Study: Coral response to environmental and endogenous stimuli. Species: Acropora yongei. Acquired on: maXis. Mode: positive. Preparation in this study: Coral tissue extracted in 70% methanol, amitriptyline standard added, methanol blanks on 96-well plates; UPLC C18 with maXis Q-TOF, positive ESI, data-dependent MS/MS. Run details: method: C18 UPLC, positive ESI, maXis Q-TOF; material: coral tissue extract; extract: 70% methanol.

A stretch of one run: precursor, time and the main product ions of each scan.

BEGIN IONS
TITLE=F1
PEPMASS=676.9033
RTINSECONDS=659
134.9982 16
139.1480 15
158.9654 15
200.9529 49
226.9503 55
266.9716 18
268.9447 20
336.9281 61
338.9624 18
362.9260 32
401.9720 24
404.9149 100
420.9076 21
430.9181 30
431.9047 17
472.9035 64
474.9359 22
498.9031 21
540.8916 39
542.9445 18
599.8719 19
612.4398 16
END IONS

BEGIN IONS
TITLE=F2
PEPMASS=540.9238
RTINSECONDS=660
133.9896 13
135.0029 16
135.0561 15
136.0014 15
158.9635 26
200.9507 100
201.9603 16
223.0661 14
226.9461 31
251.9100 15
263.1418 16
265.9612 15
268.9573 16
270.9797 21
294.9511 14
333.9430 13
336.9240 50
340.0112 16
404.9089 17
497.2863 19
538.2756 14
539.2872 17
END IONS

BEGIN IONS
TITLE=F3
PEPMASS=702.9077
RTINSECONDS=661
108.0519 4
158.9647 15
220.8948 5
226.9515 100
227.9499 9
231.0571 4
255.9271 4
270.9722 5
292.9403 4
294.9386 14
297.9964 4
362.9281 21
422.9050 4
429.1942 4
430.9158 20
498.8986 4
570.8565 4
701.3859 6
END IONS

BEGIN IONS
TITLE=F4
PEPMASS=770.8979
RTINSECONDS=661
90.9740 7
150.1219 7
158.9626 8
187.1253 8
200.9531 8
226.9506 100
291.1548 6
294.9386 23
336.9291 7
362.9272 45
362.9723 8
396.8834 6
406.9696 8
430.9122 35
447.9651 8
497.9283 8
498.9049 9
557.8504 6
570.8613 6
634.8657 6
677.8217 6
702.8583 6
END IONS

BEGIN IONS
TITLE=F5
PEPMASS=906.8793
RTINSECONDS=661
117.0681 15
158.9637 20
211.0854 12
226.9490 51
243.9467 11
263.1183 13
294.9426 20
302.9815 12
336.9380 11
362.9250 57
363.9246 12
430.9113 100
431.9158 11
452.9790 15
498.9041 63
499.8911 19
566.8867 29
611.7040 11
634.8779 34
702.8598 26
794.0956 12
838.8454 13
END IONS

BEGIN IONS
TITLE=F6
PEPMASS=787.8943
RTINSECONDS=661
158.9656 21
216.9256 17
226.9512 100
227.9546 17
228.9563 18
265.9635 19
294.9364 20
336.9216 16
362.9250 16
378.9122 14
379.9166 23
437.2010 15
447.9118 25
449.1242 15
454.1997 15
498.8969 28
514.8886 23
515.8850 36
583.8767 14
584.9086 21
615.3568 18
719.8744 17
END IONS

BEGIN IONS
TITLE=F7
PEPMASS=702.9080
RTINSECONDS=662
125.0197 6
158.9639 18
193.2014 5
200.9541 6
226.9508 100
227.9532 12
228.9500 5
242.9346 5
243.9483 5
294.9373 33
319.2188 5
320.8886 5
362.9262 41
363.9292 12
411.1117 6
430.9105 16
498.8958 5
499.8890 5
504.8492 5
548.4893 5
566.8792 5
663.0229 5
END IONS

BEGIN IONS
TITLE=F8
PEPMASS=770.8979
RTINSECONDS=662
200.9553 7
226.9505 100
227.9548 15
265.9572 5
294.9397 20
295.9355 6
336.9127 5
343.3431 6
362.9254 58
364.9165 5
399.1786 5
409.0321 5
430.9142 47
431.9224 12
433.0416 5
462.8766 5
498.9053 11
500.3830 5
583.8686 5
702.8634 7
745.8259 6
768.4638 6
END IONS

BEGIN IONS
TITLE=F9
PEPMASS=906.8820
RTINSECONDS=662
158.9631 30
226.9512 44
227.9574 9
294.9442 16
362.9271 80
363.9362 12
364.9355 9
396.8916 10
422.8808 8
430.9152 100
431.9133 18
432.0482 9
437.1888 11
496.0785 9
498.9030 21
499.8915 10
530.8612 9
543.2722 8
566.8908 23
634.8878 14
653.9022 12
750.7310 10
END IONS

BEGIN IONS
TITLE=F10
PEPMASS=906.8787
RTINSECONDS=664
132.9825 13
158.9641 39
159.0392 16
226.9499 39
226.9859 13
294.9365 20
362.9274 81
363.9562 13
430.9165 100
431.9132 11
498.8997 63
498.9538 12
502.8671 11
545.0657 14
556.8703 15
563.9750 13
566.8887 49
634.8936 23
637.4938 11
669.1832 11
702.8621 12
846.8909 12
END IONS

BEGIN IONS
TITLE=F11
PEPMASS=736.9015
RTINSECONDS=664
144.9974 17
158.9626 30
200.9518 15
226.9545 100
235.1324 17
265.9612 26
294.9374 56
362.9326 33
363.9410 13
396.8966 15
406.9188 14
438.2975 22
462.8755 22
464.9139 17
465.2272 15
486.8676 14
502.8849 19
540.8966 16
615.8427 15
620.6278 15
623.8447 16
733.9960 16
END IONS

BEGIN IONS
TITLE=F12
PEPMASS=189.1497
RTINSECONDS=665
100.9566 17
115.0539 16
119.0728 21
120.0826 5
130.9622 17
134.0954 100
135.0992 10
146.0811 16
148.1073 14
149.1174 29
149.1409 16
150.1223 20
155.0905 7
159.0965 19
160.1097 19
163.0900 14
173.1082 14
173.8946 5
174.1161 32
189.1482 15
END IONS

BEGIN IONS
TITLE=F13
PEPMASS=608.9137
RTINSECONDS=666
135.0021 11
158.9637 8
163.0771 10
200.9508 100
202.9875 8
208.0229 9
226.9516 16
243.9373 11
270.9747 23
277.1727 9
295.9489 9
300.9030 9
336.9297 33
362.9343 12
363.2111 10
404.9125 11
435.2431 8
461.1907 8
594.8450 10
606.4141 12
606.8748 10
607.4001 8
END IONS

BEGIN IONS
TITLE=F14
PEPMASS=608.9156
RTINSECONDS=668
132.9914 19
174.9566 16
200.9519 89
218.9207 16
226.9517 43
237.1074 15
243.9377 23
265.9601 21
268.9435 36
270.9807 43
336.9288 100
338.9616 17
362.9214 27
404.9137 35
447.8932 15
461.0332 16
472.8941 20
477.2622 15
548.8765 23
577.3614 16
577.8062 16
606.3513 21
END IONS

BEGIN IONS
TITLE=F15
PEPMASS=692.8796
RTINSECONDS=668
90.9741 13
158.9660 34
200.9534 22
216.9243 36
218.9210 12
226.9506 100
260.8733 14
265.9674 16
284.9738 15
294.9389 23
336.9233 12
352.8972 21
354.8913 32
366.8924 13
404.9145 21
448.8798 14
472.9111 19
553.4600 13
655.0021 13
676.8488 13
689.5187 15
689.5817 16
END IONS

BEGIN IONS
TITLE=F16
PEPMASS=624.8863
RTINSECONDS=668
158.9608 28
200.9514 20
216.9227 69
223.1399 13
226.9532 100
228.9457 15
241.0401 14
270.9801 19
336.9238 29
353.0505 13
353.8908 15
354.9039 25
362.9211 22
366.9038 15
404.9092 14
420.8908 39
421.9068 14
430.9090 15
488.9062 13
491.1398 19
540.8757 13
556.8644 13
END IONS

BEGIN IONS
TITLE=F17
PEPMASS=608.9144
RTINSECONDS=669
62.9161 17
135.0556 11
158.9630 13
175.9477 14
200.9514 56
226.9496 26
265.9611 15
336.9230 100
337.9381 14
338.9662 13
348.0052 14
362.9232 17
404.9131 27
410.8453 14
449.9220 12
451.8871 11
472.9052 15
474.9449 13
494.5680 16
516.9043 14
538.2323 12
541.1172 12
END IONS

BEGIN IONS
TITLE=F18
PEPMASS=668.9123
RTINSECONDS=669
158.9611 26
200.9504 16
226.9525 100
227.9608 27
243.9375 12
270.9736 13
281.0030 12
294.9331 12
336.9328 19
354.8925 14
362.9296 17
364.9354 15
379.9288 13
396.8756 19
397.9151 14
423.1263 13
430.9149 28
431.9144 15
462.8851 19
464.8825 13
498.8907 19
566.8898 23
END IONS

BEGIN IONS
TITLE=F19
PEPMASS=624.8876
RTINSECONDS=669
90.9795 22
158.9665 28
200.9490 43
207.9571 22
216.9226 100
218.9181 33
226.9495 99
243.9406 22
265.9616 20
270.9658 21
284.9064 22
286.9019 18
312.2980 18
314.1683 23
344.1806 25
353.0839 19
357.1456 24
362.9213 29
472.8938 26
488.8354 18
573.8993 21
622.3725 18
END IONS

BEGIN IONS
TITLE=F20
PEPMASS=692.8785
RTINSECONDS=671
158.9648 12
200.9488 13
216.9203 50
226.9504 100
247.0838 12
273.1452 16
285.9262 12
294.9463 25
298.9147 18
309.2945 13
336.9274 25
352.8919 25
404.9085 15
420.8815 15
430.9027 13
473.8980 12
503.8566 13
540.8823 17
571.8649 14
627.4665 18
661.3989 13
691.3235 12
END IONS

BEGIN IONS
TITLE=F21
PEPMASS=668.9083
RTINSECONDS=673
158.9642 15
226.9506 100
326.9105 17
329.9907 14
336.9283 14
362.9330 21
371.1562 14
381.2812 14
394.8829 16
396.9047 14
402.9463 17
431.9190 15
464.8595 16
465.2281 14
474.9143 13
489.9466 17
517.0916 14
535.4398 13
566.8814 16
570.8682 17
634.8649 13
666.6530 13
END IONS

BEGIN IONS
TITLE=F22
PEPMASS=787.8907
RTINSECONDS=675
158.9616 26
200.9512 27
225.0369 27
226.9493 100
243.9384 23
244.9264 18
244.9762 16
265.9641 46
294.9433 19
311.0359 20
311.9226 24
336.9208 19
362.9247 17
363.9201 19
379.9097 18
380.9445 15
430.9151 33
444.8820 16
447.9038 43
477.3304 20
489.3712 17
514.9034 30
END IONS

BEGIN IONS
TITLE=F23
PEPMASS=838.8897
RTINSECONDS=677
158.9649 20
217.0786 9
218.9269 11
226.9508 71
227.9528 12
265.9665 12
294.9390 48
362.9282 80
363.9255 16
364.9438 9
409.1819 9
430.9153 100
431.0156 10
431.9212 11
449.0749 9
498.9003 58
499.9068 13
566.8887 37
570.8501 12
624.8688 9
634.8856 13
664.4958 11
END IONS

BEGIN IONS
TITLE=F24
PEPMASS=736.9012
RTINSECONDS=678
226.9497 100
244.9276 23
258.9134 17
260.1221 18
294.9445 29
312.1581 21
362.9248 43
363.9294 22
379.3093 21
381.2997 26
403.1017 18
404.9057 20
430.9170 41
462.8788 26
488.8718 27
498.9211 15
530.8498 18
532.8496 16
702.8821 19
703.8672 18
734.5521 22
734.6840 15
END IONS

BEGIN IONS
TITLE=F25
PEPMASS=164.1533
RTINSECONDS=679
95.0719 5
103.0550 6
104.0433 6
106.0668 13
107.0691 5
119.0749 4
120.0807 38
121.0870 8
133.0900 5
134.0958 100
135.1033 88
136.1062 25
136.8843 5
139.0653 5
145.0760 5
146.0798 4
148.0806 5
148.1126 34
149.1184 50
150.1233 8
162.1266 4
END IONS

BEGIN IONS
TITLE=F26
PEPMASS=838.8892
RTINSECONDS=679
158.9644 11
216.9227 10
226.9507 48
227.9540 10
268.9612 7
294.9384 17
360.9618 7
362.9251 74
363.9260 11
370.2007 6
391.9075 8
430.9146 100
431.9177 9
498.8988 12
500.9034 6
566.8920 14
567.8788 6
633.4583 6
634.8675 11
634.9017 6
719.8533 6
769.5397 7
END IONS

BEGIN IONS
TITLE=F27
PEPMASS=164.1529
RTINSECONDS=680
93.0683 5
106.0627 4
107.0759 4
108.0754 5
110.0678 4
115.0612 5
117.0422 4
119.0553 4
120.0819 8
121.0887 10
134.0950 76
135.1029 100
136.1078 8
148.1133 9
149.1182 26
150.1348 6
END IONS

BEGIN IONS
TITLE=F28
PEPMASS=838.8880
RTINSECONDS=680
107.0467 9
226.9526 92
227.9539 20
294.9410 24
336.9234 9
362.9242 89
363.9308 16
413.2650 10
428.9427 9
430.9121 100
431.9178 20
432.9158 10
469.9502 8
498.9047 32
558.8521 8
566.8911 15
595.4908 8
682.8829 10
702.7886 9
704.0131 9
769.3186 8
770.9313 10
END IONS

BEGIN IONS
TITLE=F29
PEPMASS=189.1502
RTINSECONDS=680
106.0627 22
118.0672 11
131.9581 16
132.0777 15
133.8717 6
134.0980 100
134.1343 5
135.1052 15
145.0876 11
149.1191 51
149.1505 5
150.1236 14
159.1039 22
160.0995 12
173.0976 13
174.1142 25
187.1199 15
END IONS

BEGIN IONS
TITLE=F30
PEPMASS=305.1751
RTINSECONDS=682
91.0539 86
123.0758 87
124.9144 27
212.2409 55
253.0352 100
END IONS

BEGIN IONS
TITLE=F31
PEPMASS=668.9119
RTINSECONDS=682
158.9635 55
200.9526 17
226.9512 100
258.9129 14
268.9615 13
294.9365 13
298.1617 14
336.9349 12
362.9283 19
394.8784 17
396.8997 14
430.9232 15
432.9163 13
434.0073 16
435.2561 16
461.8925 14
466.0421 13
498.9175 28
499.9025 14
556.3478 19
666.4354 13
667.3914 19
END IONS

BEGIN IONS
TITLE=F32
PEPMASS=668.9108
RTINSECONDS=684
158.9651 11
200.9524 13
226.9512 100
283.1115 9
290.1738 9
294.9354 26
311.9317 11
362.9303 28
363.9279 11
394.8898 14
430.9128 8
437.2211 11
464.2296 12
465.2293 9
530.8647 8
536.8793 10
560.8290 10
566.8874 12
567.8876 9
601.5078 10
635.8638 9
667.3357 9
END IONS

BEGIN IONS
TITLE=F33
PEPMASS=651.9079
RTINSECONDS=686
107.9694 15
129.9860 18
158.9652 43
159.9665 19
174.9331 16
174.9527 17
218.9209 20
226.9505 100
243.9409 54
265.9544 32
310.9344 16
311.9358 24
325.1276 16
336.9289 31
389.2612 19
401.9407 22
420.8784 15
464.9477 18
483.0103 25
495.3659 15
519.3424 22
649.5440 17
END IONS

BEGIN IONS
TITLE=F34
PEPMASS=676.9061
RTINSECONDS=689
158.9585 16
200.9534 37
226.9517 43
265.9668 21
270.9909 16
294.9455 12
309.1255 17
309.6996 19
333.9407 18
336.9275 100
362.9241 39
379.9065 15
401.9377 12
402.9394 13
404.9155 66
433.9349 15
469.9234 15
472.8956 37
498.8952 12
499.9270 12
515.3425 13
675.4047 14
END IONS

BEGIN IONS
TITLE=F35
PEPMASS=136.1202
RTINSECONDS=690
105.0561 7
106.0652 25
118.0637 5
120.0803 56
121.0880 100
122.0894 27
134.0955 18
END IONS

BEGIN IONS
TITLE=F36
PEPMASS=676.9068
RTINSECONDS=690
132.9867 19
158.9630 27
200.9576 28
202.9593 17
226.9514 73
265.9622 37
270.9753 16
310.9314 16
317.1632 18
336.9276 100
353.2223 17
362.9156 36
377.2221 16
401.9599 17
404.9154 71
406.9395 20
463.3305 25
472.9086 38
511.9211 19
515.8867 23
540.8910 20
566.8979 17
END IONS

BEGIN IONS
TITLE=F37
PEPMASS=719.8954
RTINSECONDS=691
90.9760 21
158.9601 50
174.9355 23
181.1331 19
200.9572 19
226.9498 100
242.9303 32
294.9424 20
310.9257 19
311.9288 19
354.8887 24
362.9317 31
363.9134 19
365.2472 18
378.9122 46
379.9193 29
398.8724 18
421.2575 19
452.2636 18
531.0582 18
534.8533 19
649.5783 18
END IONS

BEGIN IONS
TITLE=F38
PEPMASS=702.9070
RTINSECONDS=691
158.9632 18
203.1479 5
216.9213 4
226.9530 100
227.9586 4
229.0062 5
253.8827 5
294.9410 19
301.1988 6
317.9173 4
329.2475 4
362.9277 23
378.9274 4
430.9172 14
498.9075 5
557.5192 5
557.9062 4
701.3838 4
END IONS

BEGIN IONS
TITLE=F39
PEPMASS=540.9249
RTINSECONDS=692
129.9918 11
132.9899 11
134.9995 15
158.9644 33
177.0038 8
197.9872 14
198.9630 7
200.9532 100
202.9834 7
226.9516 13
250.1106 10
270.9709 9
281.0016 7
319.2138 9
332.9231 7
336.9393 11
351.1743 9
391.8984 9
405.2921 10
411.2113 8
471.2538 7
479.2411 10
END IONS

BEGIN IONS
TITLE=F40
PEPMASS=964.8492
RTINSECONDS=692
90.9747 22
158.9618 25
200.9594 17
226.9518 100
227.9520 26
281.9466 18
303.2054 19
349.2301 17
362.9288 18
419.2531 17
430.9110 53
432.0883 23
472.8754 16
488.8719 17
488.9532 17
490.8802 22
498.9072 16
556.8654 27
568.0824 19
634.8811 18
915.4401 17
952.7668 16
END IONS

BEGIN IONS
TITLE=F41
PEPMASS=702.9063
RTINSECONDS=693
158.9648 26
226.9521 100
227.9567 9
294.9412 13
336.9358 4
362.9276 29
430.9113 13
END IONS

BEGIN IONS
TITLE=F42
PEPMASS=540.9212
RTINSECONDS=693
106.0632 12
129.9901 26
135.0040 34
136.0061 12
150.1272 12
158.9634 23
165.0484 13
181.0829 19
195.0989 12
200.9506 100
201.9516 11
202.9589 13
221.8078 15
226.9540 12
265.9713 14
268.2675 12
269.1223 15
283.2672 17
298.9157 14
300.9596 11
349.3184 15
539.2922 14
END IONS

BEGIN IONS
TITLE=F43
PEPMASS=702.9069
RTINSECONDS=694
158.9621 14
226.9524 100
227.9573 5
294.9383 21
362.9245 22
430.9108 18
458.8355 4
498.9156 5
END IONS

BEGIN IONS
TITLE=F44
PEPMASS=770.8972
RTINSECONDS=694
158.9622 17
171.0252 7
216.9202 6
226.9506 100
227.0276 7
227.9526 20
294.9402 26
295.9427 7
295.9701 6
296.9604 7
308.8928 7
362.9268 60
376.8285 6
426.1248 6
430.9145 71
431.9052 9
431.9330 9
498.9049 16
566.8904 7
660.8477 6
701.5584 8
709.8245 7
END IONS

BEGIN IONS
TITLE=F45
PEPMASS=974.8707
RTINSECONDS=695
90.9780 12
174.9410 16
176.9737 13
226.9515 84
265.9641 27
270.9764 12
294.9305 14
362.9244 31
430.9146 100
498.9018 46
499.8986 13
500.8935 20
566.8863 62
572.8755 13
633.3893 18
634.8765 31
699.4806 16
702.8614 30
703.8350 13
703.8790 13
770.8477 21
819.3239 13
END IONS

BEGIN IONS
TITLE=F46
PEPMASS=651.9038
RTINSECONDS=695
135.0096 26
158.9602 32
218.9238 21
226.9516 100
242.9412 28
249.1628 22
291.2301 21
336.9277 34
362.9185 36
379.9120 20
404.9135 20
447.8978 33
463.2241 22
467.3109 20
487.2227 23
513.4134 20
515.8866 29
527.8810 23
583.2059 21
583.2828 22
620.3989 23
649.4441 24
END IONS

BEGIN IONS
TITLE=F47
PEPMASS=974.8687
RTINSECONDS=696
158.9586 18
226.9499 80
227.9459 24
242.9224 37
270.9858 19
294.9344 43
296.9842 22
338.9727 18
352.9085 21
362.9258 56
372.8250 22
430.9149 100
447.8983 21
498.9012 72
499.9033 20
516.0138 21
566.8915 69
567.9035 28
634.8704 59
702.8725 32
703.8741 19
919.3527 18
END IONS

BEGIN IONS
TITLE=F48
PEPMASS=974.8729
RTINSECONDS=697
90.9789 13
158.9637 12
226.9523 34
294.9427 11
362.9280 75
363.9274 25
414.9416 13
430.9139 100
431.9202 13
439.1839 12
447.8969 13
498.9050 38
500.9036 20
566.8909 60
576.4190 12
634.8789 55
642.7383 12
702.8494 14
769.7767 12
773.8682 13
847.1776 13
919.7859 15
END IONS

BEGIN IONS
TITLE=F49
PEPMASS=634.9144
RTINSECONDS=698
158.9647 24
226.9507 100
227.9473 4
294.9370 8
362.9257 17
END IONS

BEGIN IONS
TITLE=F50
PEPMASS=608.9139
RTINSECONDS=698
132.9935 9
134.0168 10
135.0070 11
158.9619 22
200.9519 100
226.9513 27
240.0860 8
265.9670 8
266.9704 10
268.9555 8
270.9784 10
276.9310 10
279.1179 8
310.9306 8
336.9231 17
337.1098 11
340.9097 8
408.0182 9
506.8587 8
596.7543 11
605.4052 8
606.4193 8
END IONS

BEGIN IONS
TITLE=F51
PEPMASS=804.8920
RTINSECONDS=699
132.9866 16
158.9612 18
200.9568 21
218.9234 18
226.9518 100
242.9221 19
243.9561 25
265.9619 15
294.9382 27
331.1908 16
336.9235 29
362.9285 17
394.8887 32
420.8850 17
430.9181 18
465.2146 22
467.8737 17
472.9629 15
566.8971 20
633.4382 16
634.8872 24
788.8887 19
END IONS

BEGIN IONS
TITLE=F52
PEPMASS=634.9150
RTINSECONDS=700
158.9636 24
226.9512 100
227.9548 5
294.9378 9
362.9293 13
430.9106 7
END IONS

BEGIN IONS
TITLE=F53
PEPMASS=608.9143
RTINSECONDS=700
129.9836 9
135.0070 10
135.0393 8
158.9652 17
200.9525 100
226.9543 27
230.9239 6
251.1011 7
265.9559 6
266.9413 8
268.9596 10
270.9807 8
294.9363 6
336.9218 14
362.9164 7
381.3068 8
403.9599 8
439.3173 9
474.8862 6
534.8252 6
542.3906 8
607.3259 6
END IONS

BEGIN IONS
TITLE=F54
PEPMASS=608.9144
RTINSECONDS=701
124.1178 14
159.9611 13
200.9503 100
226.9530 52
247.1089 18
249.1434 17
265.9606 36
266.0609 15
268.9558 23
270.9785 20
273.1880 14
336.9264 94
337.0184 15
353.2334 16
362.9230 21
378.9440 14
388.9659 17
404.9113 67
418.9893 16
427.9664 14
472.8990 28
498.8974 14
END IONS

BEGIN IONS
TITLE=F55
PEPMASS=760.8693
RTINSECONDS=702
129.9880 15
135.0001 14
158.9637 24
162.9984 16
226.9513 100
284.9063 19
294.9450 16
321.1344 16
352.9018 25
362.9371 19
378.3321 14
394.8837 18
404.9153 22
417.9145 14
420.8730 17
420.8796 16
421.9152 17
430.9136 37
472.8969 15
540.9031 16
636.8788 14
638.8794 15
END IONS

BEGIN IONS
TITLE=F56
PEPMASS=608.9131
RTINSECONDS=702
107.9775 16
200.9512 87
201.9485 16
226.9517 59
235.1258 17
265.9601 17
268.9636 16
270.9742 19
277.1532 20
336.9243 100
337.0042 23
337.9353 25
362.9196 17
383.2725 15
404.9136 71
406.9521 17
409.1555 15
425.0282 17
430.9012 16
540.8937 16
607.3464 15
608.9219 22
END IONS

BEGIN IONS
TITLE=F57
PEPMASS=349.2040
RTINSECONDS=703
150.1269 77
165.0734 52
228.0390 85
230.0601 57
240.0338 100
347.2151 95
END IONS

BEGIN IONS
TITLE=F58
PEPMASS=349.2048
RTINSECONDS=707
125.9361 100
241.0528 89
242.1107 70
END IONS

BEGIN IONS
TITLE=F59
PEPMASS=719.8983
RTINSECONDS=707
158.9639 46
174.9411 14
197.9723 22
200.9586 13
218.9210 15
226.9514 100
243.9462 32
266.9647 13
291.2268 13
309.1343 13
310.9275 39
311.9224 12
317.2135 16
336.9206 16
352.9052 12
362.9223 13
373.1252 14
394.8926 14
402.4545 17
420.9031 13
515.8945 15
566.8849 15
END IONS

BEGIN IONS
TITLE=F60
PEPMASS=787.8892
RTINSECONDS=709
137.0479 22
158.9672 27
162.9331 24
226.9517 100
242.9312 33
336.8994 25
362.9315 28
378.8994 21
378.9294 22
379.9192 24
406.9675 26
430.9371 27
443.8822 21
446.8977 38
498.9055 29
563.8292 21
586.1525 21
608.7815 22
666.8025 24
672.8185 25
676.8769 29
723.4062 21
END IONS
